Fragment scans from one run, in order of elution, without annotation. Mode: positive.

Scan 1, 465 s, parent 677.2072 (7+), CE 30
strong (>30%): 569.2583 776.3845 787.8973 788.4009 788.9041 886.3681 905.4213 1119.5475
medium (5-30%): 519.2861 530.1946 773.3126 887.3653 1018.5101 1248.6129

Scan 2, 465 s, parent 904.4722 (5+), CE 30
strong (>30%): 679.8613 680.3669 689.3588 886.3686 1032.5278 1033.5333 1041.3009 1041.5559 1041.8110 1042.0662 1042.2896 1174.6156 1358.7172 1359.7128

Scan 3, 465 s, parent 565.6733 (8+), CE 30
strong (>30%): 560.3119 569.2587 570.2643 679.8619 680.3663 689.3579 802.4453 903.4865 1032.5280
medium (5-30%): 580.8180 773.3153 904.4965 1033.5337 1358.7200

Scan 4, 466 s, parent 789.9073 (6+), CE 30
strong (>30%): 787.8992 788.4026 886.3732 887.3687 905.4231 1119.5494 1248.6143
medium (5-30%): 519.2875 773.3138 776.3870 917.4807 934.9918 1018.5127 1574.7759

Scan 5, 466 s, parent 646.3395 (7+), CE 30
strong (>30%): 560.3114 569.2585 679.8608 680.3666 689.3572 773.3135 802.4440 886.3690 903.4882 904.4941 1032.5269 1033.5336 1358.7191 1359.7156

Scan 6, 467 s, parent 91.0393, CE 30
strong (>30%): 59.0308 72.0818
medium (5-30%): 61.9549 65.0395 73.0461 75.9992 77.0410
weak (<5%): 53.0636

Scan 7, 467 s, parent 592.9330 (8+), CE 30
strong (>30%): 519.2873 569.2586 776.3842 787.8983 788.4004 788.9056 905.4231 1119.5811 1248.6104
medium (5-30%): 648.3338 688.8586 773.3139 906.4289 1018.5112

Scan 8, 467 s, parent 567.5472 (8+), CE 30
strong (>30%): 679.8641 680.3688 689.3610 1032.5302
medium (5-30%): 432.2551 546.1822 561.3076 569.2616 580.8224 802.4465 903.4906 919.5685 1876.0143 3364.8799

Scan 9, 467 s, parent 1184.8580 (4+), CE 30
strong (>30%): 1184.8745 1460.7379 1461.1086 1461.4265 1574.8203 1575.8254
medium (5-30%): 1374.7168 1390.0739 1403.2421 1454.7728 1455.0886 1460.1028 1461.7445 1576.8348

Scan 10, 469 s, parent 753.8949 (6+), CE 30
strong (>30%): 560.3109 569.2589 679.8624 680.3658 689.3584 802.4443 863.4786 880.9904 886.3708 887.3589 903.4865 1032.5291 1358.7145 1359.7228

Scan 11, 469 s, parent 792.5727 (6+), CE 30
strong (>30%): 787.8987 788.4016 788.9058 902.3541 905.4219
medium (5-30%): 519.2874 773.3130 776.3882 779.4048 903.3511 935.2752 1018.5114 1119.5424 1248.6151

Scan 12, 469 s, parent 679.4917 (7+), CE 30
strong (>30%): 375.1843 551.2129 569.2564 617.2188 648.3310 776.3835 787.8967 788.4012 788.9059 902.3505 905.4215 1119.5875
medium (5-30%): 519.2851 1248.6315

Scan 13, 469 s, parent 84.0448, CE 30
strong (>30%): 84.0455
medium (5-30%): 56.0503
weak (<5%): 55.0553 73.0384

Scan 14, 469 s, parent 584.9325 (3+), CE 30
strong (>30%): 166.0856 188.0730 201.1226 221.0924 233.0934 246.0766 261.0895 263.1017 551.9295
medium (5-30%): 121.0847 280.1292 672.7748 1097.4988 1213.5906

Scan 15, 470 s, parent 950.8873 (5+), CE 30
strong (>30%): 787.8981 788.4007 905.4508 938.5010 938.6920 947.8970 950.8934 1099.3278 1099.5698 1099.8119 1100.0887 1100.3309 1574.8263 1575.8324

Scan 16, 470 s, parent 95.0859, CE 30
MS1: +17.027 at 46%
strong (>30%): 67.0553 95.0864
medium (5-30%): 55.0552 78.0271 91.9141

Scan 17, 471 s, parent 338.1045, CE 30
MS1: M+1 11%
strong (>30%): 338.1076
medium (5-30%): 128.0530 130.0496 159.0912 162.0389 176.0716 257.1299 291.0992 292.1000
weak (<5%): 100.0400 160.0431 161.0467 177.0730 258.1337

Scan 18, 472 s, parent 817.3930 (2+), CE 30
strong (>30%): 148.0599 216.0964 245.0765 263.0862 686.3839 944.4749 1014.5591 1143.5931 1244.6487 1272.6381 1273.6318
medium (5-30%): 129.1011 185.0545 1144.5841

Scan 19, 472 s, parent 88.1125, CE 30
strong (>30%): 70.0662
medium (5-30%): 72.9988
weak (<5%): 56.0503 60.0818 68.0504 69.0707 71.0692 72.0452

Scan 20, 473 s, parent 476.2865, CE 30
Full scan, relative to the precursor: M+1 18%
strong (>30%): 115.0566 159.0815
medium (5-30%): 114.0600 133.0660 158.0867 203.1091
weak (<5%): 71.0499 73.0657 87.0451 89.0605 103.0570 117.0918 132.0702 202.1137

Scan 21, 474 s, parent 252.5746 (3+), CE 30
strong (>30%): 58.0660 140.1441
medium (5-30%): 57.0705 71.0863 71.6013 98.9846 197.1175 308.7930 309.2932 365.3160 477.4444 478.4440
weak (<5%): 59.0692 141.1487

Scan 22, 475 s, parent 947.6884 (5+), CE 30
strong (>30%): 787.9006 788.4042 905.4440 952.0073 1095.3291 1095.5698 1095.8105 1096.0858 1096.3268 1096.5679 1574.8265 1575.8347
medium (5-30%): 519.2882 1248.6141

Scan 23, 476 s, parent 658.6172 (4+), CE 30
strong (>30%): 626.8377 654.3698 654.6077 654.8636 658.6181 695.8917 696.3985 759.9435 760.4465 795.4630 795.9536 796.4646 914.4595 931.5402

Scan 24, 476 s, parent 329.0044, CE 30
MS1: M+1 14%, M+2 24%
strong (>30%): 98.9845
medium (5-30%): 174.9930
weak (<5%): 58.0878 71.0863 75.0271 88.0763 89.9738 93.0376 100.9890 176.9882 283.1777 321.7994

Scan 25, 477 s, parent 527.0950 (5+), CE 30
strong (>30%): 597.5847 621.3560 621.6898 629.3363 657.3204 795.4567
medium (5-30%): 399.2354 527.0970 622.3557 658.3309 695.8961 696.3839 731.4134 795.9537

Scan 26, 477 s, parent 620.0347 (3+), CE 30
strong (>30%): 171.1138 199.1062 330.1994 656.9222 742.9308 743.4487 750.9481 751.4542 755.9514 756.4410 764.9616
medium (5-30%): 621.8813 850.0190 850.5098

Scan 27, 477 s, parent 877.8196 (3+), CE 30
strong (>30%): 835.4681 835.7875 872.4760 877.8296
medium (5-30%): 829.4595 829.7726 835.1243 836.1324 866.4706 867.1484 871.8171 872.1565 872.8170 873.1621

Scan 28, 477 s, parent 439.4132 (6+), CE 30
strong (>30%): 242.1982 270.1916 399.2354 500.2861 501.2959 528.2812 539.9766 549.3070 573.3282 615.6803 657.3228 672.8905 2221.0417 2300.2371

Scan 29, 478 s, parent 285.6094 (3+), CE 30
strong (>30%): 140.1437
medium (5-30%): 141.1471 165.0905 251.1278 269.1365 302.2781 464.4174 465.4176 576.5453 603.5615
weak (<5%): 205.1229 223.1331 358.3430 604.5466

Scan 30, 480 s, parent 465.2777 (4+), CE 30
strong (>30%): 132.1027 432.6049 459.2869 565.8633 621.3828 621.8848 656.9235 657.4188 706.4261 742.9359 750.9531 751.4592 755.9534 756.4464

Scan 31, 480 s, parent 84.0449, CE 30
strong (>30%): 84.0447
medium (5-30%): 56.0503
weak (<5%): 53.9982 55.0552 68.0249 69.9023 71.9525

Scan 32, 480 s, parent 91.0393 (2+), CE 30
strong (>30%): 59.0309 72.0818
medium (5-30%): 52.7214 57.4610 58.0345 67.0188 70.0657 73.0461 77.0410 97.7273 122.3186 154.5506 168.6396

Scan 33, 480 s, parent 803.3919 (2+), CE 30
strong (>30%): 129.1018 1077.5011 1251.5461
medium (5-30%): 242.1518 337.2252 355.2349 520.2550 1078.5090 1164.5244 1165.5072 1252.5513 1253.5671 1364.6123 1365.6318

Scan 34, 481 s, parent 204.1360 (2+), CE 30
strong (>30%): 84.0813 120.0812 129.1024
medium (5-30%): 86.0970 103.0550 121.0846 147.1126 243.1699 260.1957
weak (<5%): 85.0846 101.1076 128.9510 132.1018 261.2022

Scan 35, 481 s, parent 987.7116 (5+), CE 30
strong (>30%): 887.9543 888.4575 976.5156 1105.5504 1145.3552 1145.6127 1145.8334 1146.0908 1146.3485 1146.6062
medium (5-30%): 984.7263 987.7225 1116.6071 1141.3384

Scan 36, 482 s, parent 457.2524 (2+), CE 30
strong (>30%): 70.0662 86.0970 185.1641 213.1590
medium (5-30%): 70.4388 72.0818 102.0553 130.0496 148.0596 171.1128 242.1488 243.1090 346.1620 356.1911

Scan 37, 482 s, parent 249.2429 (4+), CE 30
strong (>30%): 140.1441
medium (5-30%): 69.8255 141.1471 161.0967 202.8954 204.1401 302.2798 358.3430 464.4196 465.4254 490.4366 576.5490 577.5441
weak (<5%): 602.5497

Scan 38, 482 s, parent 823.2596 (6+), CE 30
strong (>30%): 886.3745 887.9528 888.4579 888.9608
medium (5-30%): 530.1865 592.3148 783.9095 887.3792 944.5021 945.5215 976.5133 984.7850 985.2835 1105.5427

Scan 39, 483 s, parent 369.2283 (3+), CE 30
strong (>30%): 86.0971 129.1023 156.0759
medium (5-30%): 84.0813 97.7337 110.0720 173.1287 174.1334 183.1497 211.1455 255.1470 429.2115 465.2826 823.5737

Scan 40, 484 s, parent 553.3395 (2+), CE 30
strong (>30%): 86.0969 110.0718 129.1024 156.0778
medium (5-30%): 84.0813 157.0815 173.1287 201.1254 211.1455 255.1470 465.2826 536.3181 637.3926 641.3948

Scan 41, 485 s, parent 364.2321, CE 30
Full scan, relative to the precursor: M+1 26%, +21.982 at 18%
strong (>30%): 58.0660 97.0655 140.1441 152.0573 169.0871 321.0288
medium (5-30%): 317.1367

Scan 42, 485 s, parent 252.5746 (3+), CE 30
strong (>30%): 57.0710 58.0659 98.9843 140.1441
medium (5-30%): 69.8194 71.0863 85.1025 197.1175 223.0131 228.2131 308.7934 309.2932 365.3145 477.4431

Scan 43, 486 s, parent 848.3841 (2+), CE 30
strong (>30%): 262.0719 279.0959 296.1245 716.3389 717.3431 829.4305 944.4464 1116.4980 1301.5867 1302.5657 1372.6483
medium (5-30%): 136.0751 214.1192 945.4628

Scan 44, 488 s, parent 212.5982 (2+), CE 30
strong (>30%): 131.0497 150.5899 198.1237
medium (5-30%): 70.0657 88.0763 101.0718 103.0550 107.0493 120.0810 149.0592 151.0909 153.0904 173.5922 177.0909

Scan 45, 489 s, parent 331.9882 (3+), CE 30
strong (>30%): 140.1441
medium (5-30%): 141.1472 169.0871 371.8511 372.3494 427.9163 428.4122 603.5495 604.5645 715.6727 716.6929
weak (<5%): 98.9846 741.6933 742.6935

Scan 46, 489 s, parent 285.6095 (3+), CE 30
strong (>30%): 140.1440
medium (5-30%): 141.1468 165.0908 251.1286 269.1375 302.2813 464.4182 465.4275 576.5443 603.5510 604.5607
weak (<5%): 267.9812 358.3430 490.4366

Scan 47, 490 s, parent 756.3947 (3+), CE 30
strong (>30%): 157.1345 185.1294 216.1331 276.1346
medium (5-30%): 219.1503 239.1774 278.1123 284.1973 317.1848 387.2046 901.4337 1346.6384 1415.3893 1561.9844

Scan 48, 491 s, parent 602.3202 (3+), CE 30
strong (>30%): 129.1030 315.1686 520.2425
medium (5-30%): 195.1118 226.1540 240.1345 249.1251 276.1695 277.1209 376.1867 443.2604 502.2661 685.3958 784.4512

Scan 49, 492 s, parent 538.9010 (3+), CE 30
strong (>30%): 136.0751 148.0599
medium (5-30%): 119.0483 129.1025 130.0650 137.0782 159.0910 484.4149 510.2171 510.7202 1323.0497

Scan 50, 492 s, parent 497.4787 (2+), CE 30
strong (>30%): 140.1441 854.8161
medium (5-30%): 141.1471 441.4172 497.4786 603.5469 715.6693 742.6908 743.6855 855.8167
weak (<5%): 84.0813 331.8856 441.9181 741.6891

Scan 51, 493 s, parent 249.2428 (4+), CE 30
strong (>30%): 140.1439
medium (5-30%): 141.1467 161.0967 245.7219 302.2798 302.7839 358.3427 358.8453 464.4194 465.4254 490.4366 576.5485 603.5469
weak (<5%): 602.5497

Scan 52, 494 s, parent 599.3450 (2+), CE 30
strong (>30%): 84.0813 129.1024 209.0914 240.1343
medium (5-30%): 86.0969 101.0709 184.1079 226.1184 239.1486 243.1449 260.1957 339.2010 354.1785 372.1845

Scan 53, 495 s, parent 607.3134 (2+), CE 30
strong (>30%): 136.0759
medium (5-30%): 84.0813 120.0811 129.1025 137.0797 166.0872 216.0964 250.1164 315.1639 329.1501 542.3289 644.7822 753.4365 885.4772

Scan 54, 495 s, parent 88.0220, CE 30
strong (>30%): 70.0662
medium (5-30%): 69.0706 72.9988
weak (<5%): 56.0503 60.0818

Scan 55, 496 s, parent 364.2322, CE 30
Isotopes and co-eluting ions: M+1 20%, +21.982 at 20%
strong (>30%): 58.0660 97.0655 109.0658 140.1441 152.0573 169.0871 310.6701

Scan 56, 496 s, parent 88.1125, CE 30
strong (>30%): 70.0662
medium (5-30%): 72.9987
weak (<5%): 56.0502 68.0504 69.0707 72.0817

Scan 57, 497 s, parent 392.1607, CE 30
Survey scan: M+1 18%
strong (>30%): 374.1533 392.1585
medium (5-30%): 149.0233 263.0444 375.1581
weak (<5%): 57.0709 71.0863 150.0273 169.0871 181.0035 285.1129 333.1104 349.1870 354.1469

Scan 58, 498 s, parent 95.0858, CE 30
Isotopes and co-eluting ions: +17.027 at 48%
strong (>30%): 67.0553 95.0862
medium (5-30%): 53.0394 55.0552 70.0346

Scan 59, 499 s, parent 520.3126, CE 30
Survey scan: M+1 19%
strong (>30%): 115.0566 159.0833
medium (5-30%): 89.0605 114.0602 133.0662 203.1086
weak (<5%): 71.0499 73.0657 110.0720 117.0906 158.0853 202.1110 213.8958 493.0325

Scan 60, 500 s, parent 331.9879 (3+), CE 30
strong (>30%): 140.1441
medium (5-30%): 141.1470 371.8508 372.3480 427.9079 428.4114 603.5500 604.5626 715.6732 716.6887
weak (<5%): 169.0852 464.4184 741.6942 742.6894

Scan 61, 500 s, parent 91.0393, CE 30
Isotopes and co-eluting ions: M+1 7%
strong (>30%): 59.0309 72.0818
medium (5-30%): 59.9187 65.0395 70.0662 73.0461 77.0410
weak (<5%): 66.9143

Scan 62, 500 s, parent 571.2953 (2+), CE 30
strong (>30%): 201.1223 229.1176 300.1578 442.2779 628.3366 743.3654
medium (5-30%): 86.0970 143.1191 171.1133 425.2498 629.3350 744.3785 842.4298 913.4635

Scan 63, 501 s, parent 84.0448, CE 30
strong (>30%): 84.0447
medium (5-30%): 55.0552 56.0503
weak (<5%): 71.9525

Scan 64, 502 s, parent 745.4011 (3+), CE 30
strong (>30%): 183.1502 200.1040 201.0873 211.1424 218.1140 416.2141 667.3133 778.3779 794.9324 803.4393 847.4144 852.9631 865.4128 909.9907

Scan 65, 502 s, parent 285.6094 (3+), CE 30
strong (>30%): 140.1440 464.4172
medium (5-30%): 70.0829 83.0862 95.0863 141.1471 302.2784 490.4366 576.5449 603.5586 604.5607
weak (<5%): 269.1375 465.4254 577.5441

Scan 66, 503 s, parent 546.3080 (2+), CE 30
strong (>30%): 86.0971 157.1338 185.1288
medium (5-30%): 129.1026 136.0760 204.1343 244.0930 249.1587 278.1125 315.1320 317.2170 478.1967 631.3312 794.4111

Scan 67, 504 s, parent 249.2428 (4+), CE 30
strong (>30%): 140.1440
medium (5-30%): 69.9529 141.1470 302.2791 358.3435 358.8458 464.4191 465.4177 490.4366 576.5458 603.5619
weak (<5%): 157.0497 577.5440 602.5497

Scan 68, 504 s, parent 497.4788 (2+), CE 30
strong (>30%): 140.1441 854.8169
medium (5-30%): 141.1471 441.4197 603.5469 715.6776 742.6938 743.6855 855.8158 880.8224
weak (<5%): 441.9181 497.4751 741.6891 881.8150

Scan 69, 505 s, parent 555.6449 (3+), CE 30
strong (>30%): 136.0751 495.6176 495.9526 501.2960 538.8242 539.3228 555.6462 606.3552 620.3577
medium (5-30%): 165.0546 419.5766 501.6261 524.8319 662.9046

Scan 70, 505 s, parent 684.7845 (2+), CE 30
strong (>30%): 133.0605 136.0756 159.0909 230.0791 244.1075 247.1047 279.0959
medium (5-30%): 104.0535 130.0664 185.0569 186.0879 188.0657 212.0651 214.1185

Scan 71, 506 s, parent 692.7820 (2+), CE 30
strong (>30%): 130.0650 133.0603 159.0910 230.0781 244.1079 247.1050 393.1721
medium (5-30%): 136.0760 187.0862 213.0498 216.1145 284.1019 349.1870 611.2132

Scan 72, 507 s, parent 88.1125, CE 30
strong (>30%): 70.0657
medium (5-30%): 69.0707 72.9987
weak (<5%): 56.0502 68.0504 72.0452

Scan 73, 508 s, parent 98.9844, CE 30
strong (>30%): 98.9846
weak (<5%): 55.0552 69.0342 70.0662 71.0499 81.0340 82.0297 83.0862

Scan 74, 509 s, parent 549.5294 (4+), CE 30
strong (>30%): 288.2015 393.1768 425.2581 488.2804 554.3107 555.3022 559.3203 625.3409 628.3029 636.3102 665.3394 696.3840 783.4103 1481.7234

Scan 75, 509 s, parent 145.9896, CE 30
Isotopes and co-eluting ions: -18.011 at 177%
strong (>30%): 70.0373
medium (5-30%): 80.1020 84.9605 117.0498

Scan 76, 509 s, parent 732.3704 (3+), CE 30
strong (>30%): 627.8103 636.3102 636.8129 646.3533 665.3394 783.4121 784.4095 896.4999
medium (5-30%): 304.1778 393.1694 667.3460 682.3764 696.3840 908.4825

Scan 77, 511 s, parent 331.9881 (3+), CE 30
strong (>30%): 140.1441
medium (5-30%): 98.9845 141.1470 169.0870 371.8505 372.3477 427.9160 428.4115 603.5496 604.5630 715.6736 716.6904
weak (<5%): 741.6908 742.6883

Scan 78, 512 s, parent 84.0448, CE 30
strong (>30%): 84.0447
medium (5-30%): 55.0552 56.0503
weak (<5%): 71.9531 82.0889

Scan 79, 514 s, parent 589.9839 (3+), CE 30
strong (>30%): 125.2374 129.1025 133.9852 141.3828 171.0772 176.1049 191.1034 197.6356 216.0542 221.1298 242.1125 253.5925 1028.6083

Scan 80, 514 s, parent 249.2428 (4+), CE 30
strong (>30%): 140.1441
medium (5-30%): 141.1476 302.2790 358.3441 358.8463 464.4197 465.4158 490.4366 576.5473 577.5438 603.5614
weak (<5%): 204.1374 302.7839 602.5497

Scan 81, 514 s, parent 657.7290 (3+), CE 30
strong (>30%): 171.1136 199.1066 330.2052 713.4531 713.9619 799.4755 799.9888 807.4915 807.9884 808.4908 812.4930 812.9828
medium (5-30%): 821.4843 907.0469

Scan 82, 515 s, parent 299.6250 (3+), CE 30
strong (>30%): 140.1440 506.4672
medium (5-30%): 69.6746 97.7273 133.0866 141.1471 179.1062 237.1486 265.1455 272.8565 283.1506 323.3048 507.4629 618.5886

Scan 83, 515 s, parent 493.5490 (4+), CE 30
strong (>30%): 171.1112 199.1783 470.3011 664.4127 677.9182 678.4207 799.4798 799.9946 803.4826 807.4938 808.0163 812.5007 813.4901 1798.0726

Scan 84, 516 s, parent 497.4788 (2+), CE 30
strong (>30%): 140.1441 854.8182
medium (5-30%): 141.1471 441.4163 497.4856 603.5610 715.6874 742.6926 743.6855 855.8136 881.8151
weak (<5%): 671.9315 716.6690 992.3914

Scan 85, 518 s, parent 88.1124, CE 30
strong (>30%): 70.0657
medium (5-30%): 72.9988
weak (<5%): 56.0503 68.0504 69.0707 72.0452

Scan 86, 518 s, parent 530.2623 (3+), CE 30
strong (>30%): 136.0750 177.0866 627.8085 628.3030 665.3359
medium (5-30%): 120.0800 287.1511 304.1778 403.2527 550.3097 560.2750 636.3103 636.8130 666.3498

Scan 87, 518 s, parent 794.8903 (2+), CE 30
strong (>30%): 136.0748 287.1493 627.7943 628.3015 636.3068 636.8065 665.3372 692.8550 908.4570
medium (5-30%): 120.0800 177.0865 550.3220 666.3498 682.3765

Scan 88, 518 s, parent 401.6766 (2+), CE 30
strong (>30%): 120.0812
medium (5-30%): 56.0503 72.0818 72.8452 88.0763 102.0553 121.0847 169.0850 195.0757 212.1032 219.1501 359.1357 425.6160 461.1692

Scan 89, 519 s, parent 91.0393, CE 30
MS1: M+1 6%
strong (>30%): 59.0309 72.0818
medium (5-30%): 54.8920 73.0461 77.0410
weak (<5%): 70.0657

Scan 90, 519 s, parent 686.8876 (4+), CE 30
strong (>30%): 655.1226 682.8835 686.8968 695.8950 759.9348 760.4490 770.4115 795.4644 795.9565 931.5327 932.0198
medium (5-30%): 696.3856 771.4111 932.5287

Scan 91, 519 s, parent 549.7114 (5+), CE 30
strong (>30%): 512.3221 621.3562 621.6925 641.3578 695.8961 742.4096 759.9265 770.4069 771.4066 795.4601 795.9529
medium (5-30%): 602.3531 642.3663 696.4013

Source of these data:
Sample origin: Homo sapiens
MS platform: Agilent 6545 QTOF
Run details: material: breast cancer cells; strain: MDA-MB-231; extract: 80% methanol; genotype: KDM2B knockdown (shKDM2B); chromatography: Reversed phase; Agilent InfityLab Poroshell 120 SB-C18 (100 x 2.1mm, 2.7um)
Project: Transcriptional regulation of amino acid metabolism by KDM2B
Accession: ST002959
